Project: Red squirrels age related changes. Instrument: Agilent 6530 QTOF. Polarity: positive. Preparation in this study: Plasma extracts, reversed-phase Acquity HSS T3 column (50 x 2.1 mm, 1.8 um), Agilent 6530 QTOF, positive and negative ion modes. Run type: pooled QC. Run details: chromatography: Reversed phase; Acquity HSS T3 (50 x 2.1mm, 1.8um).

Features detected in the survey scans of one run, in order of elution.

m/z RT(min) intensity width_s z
377.303 22.86 4.2e3 3 -
399.220 22.87 6.4e3 3 -
696.426 22.87 5.8e3 4 -
752.448 22.87 4.6e3 4 -
598.388 22.87 4.1e3 3 -
464.368 22.87 3.0e3 5 -
674.433 22.87 2.9e3 3 1
470.338 22.88 1.0e4 6 -
854.554 22.88 5.8e3 9 1
852.539 22.88 4.9e3 4 -
385.237 22.88 4.0e3 5 -
722.447 22.88 3.8e3 3 1
573.407 22.88 3.6e3 2 -
868.548 22.88 3.5e3 8 -
698.439 22.88 3.3e3 4 -
635.457 22.88 3.2e3 7 -
402.793 22.88 3.1e3 3 -
455.329 22.88 2.9e3 6 -
662.442 22.88 2.7e3 3 1
822.571 22.88 2.5e3 5 -
327.223 22.88 2.5e3 2 -
892.548 22.88 2.4e3 4 1
754.462 22.88 2.4e3 5 -
351.229 22.89 1.4e4 3 -
379.278 22.89 1.2e4 4 -
363.189 22.89 1.1e4 6 -
393.220 22.89 9.9e3 4 1
844.565 22.89 8.3e3 4 -
542.323 22.89 7.6e3 3 -
301.213 22.89 7.6e3 4 -
337.232 22.89 7.4e3 4 -
341.202 22.89 6.8e3 4 -
519.343 22.89 5.6e3 4 -
416.225 22.89 5.6e3 4 -
601.451 22.89 5.5e3 4 -
730.465 22.89 5.3e3 4 1
370.216 22.89 5.0e3 4 -
600.375 22.89 5.0e3 2 -
253.648 22.89 4.6e3 3 -
425.228 22.89 4.5e3 3 -
845.579 22.89 4.5e3 4 1
626.452 22.89 4.3e3 4 -
274.674 22.89 4.3e3 4 -
406.180 22.89 3.8e3 4 -
535.377 22.89 3.7e3 3 -
629.433 22.89 3.5e3 14 -
804.560 22.89 3.0e3 3 -
616.432 22.89 2.9e3 4 -
493.345 22.89 2.7e3 3 -
883.546 22.89 2.7e3 7 1
755.465 22.89 2.7e3 3 -
602.444 22.89 2.7e3 3 -
898.577 22.89 2.7e3 3 -
808.575 22.89 2.6e3 3 -
780.528 22.89 2.6e3 5 -
361.184 22.89 2.6e3 5 -
612.414 22.89 2.5e3 8 -
838.564 22.89 2.5e3 5 -
912.561 22.89 2.5e3 10 -
647.446 22.89 2.4e3 9 -
676.447 22.89 2.3e3 5 -
756.468 22.89 2.3e3 3 -
418.327 22.89 2.3e3 3 -
636.446 22.89 2.3e3 6 -
307.265 22.90 1.4e4 4 1
331.263 22.90 1.2e4 4 1
408.310 22.90 1.2e4 3 -
345.212 22.90 1.1e4 4 1
284.295 22.90 1.1e4 3 -
306.276 22.90 1.0e4 3 -
523.361 22.90 8.9e3 4 -
712.451 22.90 8.8e3 3 -
369.211 22.90 8.6e3 3 -
375.228 22.90 8.3e3 4 -
353.245 22.90 8.0e3 3 -
393.292 22.90 6.0e3 3 -
599.395 22.90 4.6e3 7 -
365.183 22.90 4.1e3 2 -
863.692 22.90 3.4e3 5 -
860.570 22.90 3.1e3 4 1
563.396 22.90 3.0e3 8 -
714.454 22.90 3.0e3 4 -
388.205 22.90 2.7e3 4 -
691.459 22.90 2.7e3 4 -
616.424 22.90 2.6e3 4 -
501.347 22.90 2.5e3 5 -
471.344 22.90 7.1e3 4 1
168.614 22.90 6.7e3 5 2
690.460 22.90 3.7e3 5 -
710.443 22.90 3.3e3 5 1
557.384 22.90 3.2e3 5 -
189.128 22.90 2.8e3 4 -
421.308 22.90 2.5e3 3 -
435.323 22.90 2.3e3 3 -
185.110 22.92 2.6e3 5 -
147.953 22.92 2.4e3 3 -
185.989 22.93 2.3e3 3 -
536.405 22.94 2.4e3 3 -
563.267 22.95 4.1e3 3 -
57.071 22.95 3.4e3 7 -
